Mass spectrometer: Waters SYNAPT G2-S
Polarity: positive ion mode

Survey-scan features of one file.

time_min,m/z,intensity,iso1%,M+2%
0.14,553.392,1.8e3,-,-
0.14,558.831,1.7e3,-,-
0.14,282.222,1.2e3,-,-
0.16,426.832,1.4e3,-,-
0.16,300.947,1.3e3,-,-
0.16,312.892,1.2e3,-,-
0.17,304.999,1.1e3,-,-
0.21,302.856,1.8e3,-,-
0.23,481.261,1.6e3,-,-
0.23,522.836,1.6e3,-,-
0.23,380.869,1.3e3,-,-
0.24,339.220,1.3e3,-,-
0.24,224.928,1.3e3,-,-
0.24,56.965,1.1e3,-,-
0.26,692.616,1.5e3,-,-
0.28,610.810,2.1e3,-,-
0.28,500.834,1.7e3,-,-
0.28,685.436,1.2e3,-,-
0.33,431.154,2.7e3,-,-
0.36,177.210,6.9e3,-,-
0.36,259.493,5.1e3,-,-
0.36,259.670,3.2e3,-,-
0.36,385.174,1.6e3,-,-
0.38,495.294,2.0e5,30,6
0.38,213.100,7.2e4,13,-
0.38,110.060,5.7e4,7,-
0.38,124.040,4.8e4,-,-
0.38,72.081,3.4e4,-,-
0.38,389.099,2.2e4,17,-
0.38,489.192,2.1e4,33,-
0.38,138.055,1.9e4,-,-
0.38,291.080,1.7e4,20,17
0.38,534.226,1.1e4,-,-
0.38,449.252,1.1e4,-,-
0.38,189.102,8.7e3,-,-
0.38,177.399,6.9e3,-,-
0.38,379.154,6.7e3,-,-
0.38,159.092,6.2e3,-,-
0.38,177.373,6.1e3,-,-
0.38,299.176,5.6e3,-,-
0.38,259.409,5.4e3,-,-
0.38,315.132,5.2e3,-,-
0.38,325.105,4.9e3,-,-
0.38,55.055,4.8e3,-,-
0.38,283.050,4.8e3,-,-
0.38,178.087,4.4e3,-,-
0.38,511.222,4.1e3,-,-
0.38,339.123,4.1e3,-,-
0.38,247.108,4.0e3,-,-
0.38,305.135,4.0e3,-,-
0.38,479.320,3.9e3,-,-
0.38,361.174,3.8e3,-,-
0.38,259.482,3.7e3,-,-
0.38,289.153,3.7e3,-,-
0.38,259.473,3.7e3,-,-
0.38,333.122,3.3e3,-,-
0.38,297.066,3.3e3,-,-
0.38,177.527,3.0e3,-,-
0.38,257.126,3.0e3,-,-
0.38,457.088,2.9e3,-,-
0.38,277.115,2.9e3,-,-
0.38,572.242,2.9e3,-,-
0.38,219.150,2.8e3,-,-
0.38,232.890,2.8e3,-,-
0.38,417.163,2.7e3,-,-
0.38,331.189,2.7e3,-,-
0.38,351.111,2.5e3,-,-
0.38,251.070,2.3e3,-,-
0.38,277.152,2.3e3,-,-
0.40,177.103,7.3e6,11,1
0.40,259.142,6.2e6,13,1
0.40,237.160,1.4e6,14,1
0.40,149.072,6.9e5,8,1
0.40,195.113,4.5e5,11,1
0.40,317.184,2.9e5,18,3
0.40,105.045,2.2e5,7,1
0.40,191.118,2.2e5,12,1
0.40,321.112,1.9e5,16,3
0.40,557.264,8.5e4,29,7
0.40,317.147,6.3e4,19,-
0.40,573.237,4.0e4,36,25
0.40,273.121,3.9e4,15,66
0.40,123.056,3.4e4,8,-
0.40,106.029,3.4e4,-,-
0.40,335.137,2.7e4,20,-
0.40,175.087,2.7e4,13,24
0.40,375.189,2.7e4,22,-
0.40,235.144,2.6e4,15,10
0.40,337.085,2.5e4,18,-
0.40,96.045,2.4e4,-,-
0.40,135.056,2.2e4,-,-
0.40,527.231,2.0e4,35,28
0.40,275.137,1.9e4,17,-
0.40,295.165,1.8e4,22,-
0.40,374.210,1.7e4,44,-
0.40,382.196,1.4e4,55,-
0.40,249.124,1.3e4,19,-
0.40,251.139,1.2e4,17,-
0.40,393.141,1.2e4,25,-
0.40,177.416,1.2e4,-,-
0.40,256.134,1.1e4,-,-
0.40,313.155,1.1e4,27,-
0.40,243.168,1.0e4,-,-
0.40,177.465,9.8e3,-,-
0.40,303.168,8.5e3,-,-
0.40,298.074,8.4e3,-,-
0.40,593.275,8.3e3,39,58
0.40,131.061,8.0e3,-,-
0.40,405.070,8.0e3,-,-
0.40,371.161,7.9e3,-,-
0.40,177.361,7.8e3,-,-
0.40,257.035,7.3e3,-,-
0.40,331.126,7.2e3,-,-
0.40,209.092,7.2e3,-,-
0.40,177.451,6.7e3,-,-
0.40,359.067,6.6e3,-,-
0.40,333.157,5.8e3,-,-
0.40,259.643,5.4e3,-,-
0.40,233.060,5.3e3,-,-
0.40,353.129,5.2e3,-,-
0.40,78.034,4.9e3,-,-
0.40,267.617,4.9e3,-,-
0.40,527.195,4.8e3,-,-
0.40,259.501,4.6e3,-,-
0.40,509.273,4.5e3,-,-
0.40,177.503,4.4e3,-,-
0.40,259.567,4.4e3,-,-
0.40,259.655,4.3e3,-,-
0.40,451.070,4.3e3,-,-
0.40,177.424,4.2e3,-,-
0.40,275.070,3.8e3,-,-
0.40,157.077,3.8e3,-,-
0.40,309.146,3.6e3,-,-
0.40,293.117,3.6e3,-,-
0.40,577.235,3.6e3,-,-
0.40,259.464,3.5e3,-,-
0.40,530.239,3.5e3,-,-
0.40,177.493,3.4e3,-,-
0.40,421.037,3.2e3,-,-
0.40,625.252,2.8e3,-,-
0.40,279.065,2.6e3,-,-
0.40,291.134,2.5e3,-,-
0.40,519.056,2.5e3,-,-
0.40,615.306,2.3e3,-,-
0.40,291.043,2.2e3,-,-
0.40,284.897,2.1e3,-,-
0.40,358.857,2.0e3,-,-
0.41,535.233,1.2e5,33,48
0.41,315.193,1.9e4,21,-
0.41,177.437,8.6e3,-,-
0.41,259.613,6.3e3,-,-
0.41,377.163,6.2e3,-,-
0.41,259.422,5.5e3,-,-
0.41,177.387,4.6e3,-,-
0.41,259.577,4.1e3,-,-
0.41,177.481,4.1e3,-,-
0.41,259.448,4.0e3,-,-
0.41,309.090,3.7e3,-,-
0.41,571.243,3.5e3,-,-
0.41,210.993,2.8e3,-,-
0.41,259.551,2.8e3,-,-
0.41,437.193,2.6e3,-,-
0.41,481.189,2.5e3,-,-
0.41,376.853,2.4e3,-,-
0.41,409.116,2.4e3,-,-
0.41,631.279,2.4e3,-,-
0.41,285.049,2.2e3,-,-
0.41,293.150,2.1e3,-,-
0.41,433.153,2.0e3,-,-
0.41,206.917,1.9e3,-,-
0.41,73.065,1.9e3,-,-
0.41,205.098,1.8e3,-,-
0.43,299.082,8.4e4,17,46
0.43,491.190,1.0e4,37,-
0.43,177.369,4.7e3,-,-
0.43,259.717,4.5e3,-,-
0.43,177.428,4.4e3,-,-
0.43,259.544,3.5e3,-,-
0.43,260.124,2.9e3,-,-
0.43,419.178,2.7e3,-,-
0.43,259.533,2.5e3,-,-
0.45,259.436,4.6e3,-,-
0.45,177.319,3.0e3,-,-
0.45,286.896,2.4e3,-,-
0.45,258.896,1.9e3,-,-
0.45,258.990,1.7e3,-,-
0.47,259.609,4.5e3,-,-
0.47,259.627,3.9e3,-,-
0.47,473.164,3.2e3,-,-
0.47,259.691,2.1e3,-,-
0.48,485.201,2.5e3,-,-
0.48,475.164,2.1e3,-,-
0.52,366.061,1.9e3,-,-
0.54,438.867,2.1e3,-,-
0.54,266.886,1.6e3,-,-
0.55,259.121,5.0e3,-,-
0.55,437.125,2.6e3,-,-
0.55,562.771,1.4e3,-,-
0.57,272.946,2.0e3,-,-
0.57,367.068,1.7e3,-,-
0.59,379.283,1.7e3,-,-
0.60,276.954,1.6e3,-,-
0.62,150.967,2.9e3,-,-
0.62,444.836,2.3e3,-,-
0.62,425.152,1.9e3,-,-
0.62,364.826,1.6e3,-,-
0.62,265.252,1.4e3,-,-
0.62,154.996,1.3e3,-,-
0.64,413.229,1.7e3,-,-
0.64,238.885,1.6e3,-,-
0.64,224.927,1.5e3,-,-
0.64,203.143,1.3e3,-,-
0.67,659.286,3.0e3,-,-
0.67,675.261,2.8e3,-,-
0.67,478.814,1.9e3,-,-
0.67,252.950,1.6e3,-,-
0.67,276.998,1.6e3,-,-
0.67,454.848,1.6e3,-,-
0.67,278.915,1.5e3,-,-
0.69,284.933,2.7e3,-,-
0.69,539.403,2.3e3,-,-
0.69,284.895,2.2e3,-,-
0.69,335.123,2.2e3,-,-
0.69,500.838,2.2e3,-,-
0.69,166.959,1.8e3,-,-
0.69,620.764,1.7e3,-,-
0.69,368.884,1.6e3,-,-
0.69,144.996,1.5e3,-,-
0.69,401.167,1.5e3,-,-
0.69,302.855,1.4e3,-,-
0.69,265.023,1.2e3,-,-
0.72,206.956,1.8e3,-,-
0.72,327.224,1.7e3,-,-
0.72,379.205,1.4e3,-,-
0.72,694.633,1.2e3,-,-
0.74,622.843,1.7e3,-,-
0.74,416.373,1.4e3,-,-
0.74,197.007,1.3e3,-,-
0.76,150.965,2.0e3,-,-
0.76,257.105,1.7e3,-,-
0.76,358.855,1.6e3,-,-
0.76,239.010,1.4e3,-,-
0.76,240.233,1.3e3,-,-
0.78,194.909,1.4e3,-,-
0.78,186.969,1.4e3,-,-
0.79,410.871,2.4e3,-,-
0.79,206.917,2.0e3,-,-
0.79,334.848,1.9e3,-,-
0.79,307.193,1.6e3,-,-
0.79,397.172,1.6e3,-,-
0.79,261.020,1.4e3,-,-
0.79,277.214,1.4e3,-,-
0.79,221.117,1.3e3,-,-
0.79,282.205,1.3e3,-,-
0.79,173.029,1.2e3,-,-
0.83,522.837,1.7e3,-,-
0.83,283.909,1.5e3,-,-
0.83,188.949,1.4e3,-,-
0.83,500.798,1.3e3,-,-
0.83,637.304,1.3e3,-,-
0.85,449.372,2.0e3,-,-
0.85,240.887,2.0e3,-,-
0.85,339.197,1.6e3,-,-
0.85,151.001,1.6e3,-,-
0.85,247.930,1.6e3,-,-
0.85,183.913,1.2e3,-,-
0.85,378.859,1.2e3,-,-
0.86,564.814,2.8e3,-,-
0.86,393.308,2.7e3,-,-
0.86,220.875,1.4e3,-,-
0.86,183.097,1.4e3,-,-
0.86,233.931,1.2e3,-,-
0.86,130.033,1.2e3,-,-
0.88,458.855,1.8e3,-,-
0.88,432.813,1.7e3,-,-
0.88,219.028,1.4e3,-,-
0.88,551.631,1.2e3,-,-
0.88,106.951,1.2e3,-,-
0.90,328.892,3.0e3,-,-
0.90,290.904,1.5e3,-,-
0.90,100.992,1.3e3,-,-
0.91,478.809,2.0e3,-,-
0.91,626.782,1.8e3,-,-
0.91,385.178,1.7e3,-,-
0.93,448.832,1.9e3,-,-
0.93,382.864,1.8e3,-,-
0.93,149.061,1.7e3,-,-
0.93,234.884,1.5e3,-,-
0.93,394.917,1.4e3,-,-
0.93,278.915,1.3e3,-,-
0.95,516.812,2.2e3,-,-
0.95,257.149,1.7e3,-,-
0.95,562.772,1.6e3,-,-
0.95,378.841,1.6e3,-,-
0.95,362.873,1.4e3,-,-
0.95,388.901,1.4e3,-,-
0.95,337.181,1.2e3,-,-
0.98,256.905,1.8e3,-,-
0.98,329.219,1.7e3,-,-
0.98,506.853,1.5e3,-,-
0.98,459.273,1.3e3,-,-
0.98,149.003,1.3e3,-,-
0.98,285.175,1.1e3,-,-
1.00,280.941,1.7e3,-,-
1.00,200.201,1.5e3,-,-
1.00,150.947,1.3e3,-,-
1.00,157.084,1.2e3,-,-
1.00,332.851,1.2e3,-,-
1.02,506.816,1.6e3,-,-
1.02,197.006,1.3e3,-,-
1.02,440.870,1.3e3,-,-
1.02,286.914,1.1e3,-,-
1.03,478.815,1.9e3,-,-
1.03,173.007,1.5e3,-,-
1.03,270.978,1.3e3,-,-
1.03,685.434,1.2e3,-,-
1.03,343.132,1.2e3,-,-
1.03,264.872,1.2e3,-,-
1.05,316.870,1.6e3,-,-
1.05,369.140,1.4e3,-,-
1.07,250.966,1.6e3,-,-
1.07,446.828,1.6e3,-,-
1.07,258.896,1.5e3,-,-
1.07,328.897,1.5e3,-,-
1.07,449.792,1.2e3,-,-
1.09,166.959,2.0e3,-,-
1.09,555.369,1.8e3,-,-
1.09,694.632,1.7e3,-,-
1.09,234.961,1.5e3,-,-
1.09,636.774,1.4e3,-,-
1.09,199.942,1.2e3,-,-
1.10,494.783,1.7e3,-,-
1.10,560.871,1.6e3,-,-
1.10,495.307,1.5e3,-,-
1.10,153.034,1.3e3,-,-
1.14,234.949,2.2e3,-,-
1.14,299.273,1.4e3,-,-
1.14,337.182,1.1e3,-,-
1.16,502.840,2.3e3,-,-
1.16,388.901,1.7e3,-,-
1.16,449.374,1.7e3,-,-
1.16,251.163,1.4e3,-,-
1.16,227.126,1.3e3,-,-
1.16,310.209,1.1e3,-,-
1.17,392.880,2.3e3,-,-
1.17,252.952,1.5e3,-,-
1.17,159.101,1.1e3,-,-
1.19,334.846,2.0e3,-,-
1.19,118.947,1.7e3,-,-
1.19,453.369,1.5e3,-,-
1.19,221.117,1.4e3,-,-
1.19,132.903,1.2e3,-,-
1.19,336.913,1.1e3,-,-
1.21,393.310,2.2e3,-,-
1.21,221.153,1.9e3,-,-
1.21,371.292,1.6e3,-,-
1.21,194.953,1.5e3,-,-
1.21,525.287,1.4e3,-,-
1.21,157.084,1.3e3,-,-
1.22,410.872,2.1e3,-,-
1.22,308.871,1.7e3,-,-
1.22,307.193,1.6e3,-,-
1.22,692.617,1.5e3,-,-
1.22,152.980,1.5e3,-,-
1.22,419.177,1.2e3,-,-
1.22,74.097,1.0e3,-,-
1.24,356.906,2.6e3,-,-
1.24,339.197,1.5e3,-,-
1.24,620.801,1.5e3,-,-
1.24,378.859,1.3e3,-,-
1.26,348.854,2.2e3,-,-
1.26,130.033,1.7e3,-,-
1.26,430.854,1.4e3,-,-
1.26,130.982,1.3e3,-,-
1.26,464.873,1.2e3,-,-
1.29,256.906,2.0e3,-,-
1.29,226.895,1.5e3,-,-
1.29,411.398,1.5e3,-,-
1.29,250.963,1.5e3,-,-
1.29,195.088,1.4e3,-,-
1.31,446.828,1.8e3,-,-
1.31,186.969,1.4e3,-,-
1.31,191.942,1.3e3,-,-
1.33,401.165,1.7e3,-,-
1.33,231.049,1.6e3,-,-
1.33,367.112,1.5e3,-,-
1.33,203.143,1.5e3,-,-
1.33,220.875,1.5e3,-,-
1.33,342.884,1.3e3,-,-
1.33,297.876,1.3e3,-,-
1.33,233.931,1.1e3,-,-
1.34,394.918,1.8e3,-,-
1.38,481.293,1.9e3,-,-
1.38,266.886,1.9e3,-,-
1.38,568.784,1.8e3,-,-
1.38,351.131,1.7e3,-,-
1.38,199.942,1.3e3,-,-
1.40,553.392,1.8e3,-,-
1.40,290.904,1.4e3,-,-
1.40,231.251,1.4e3,-,-
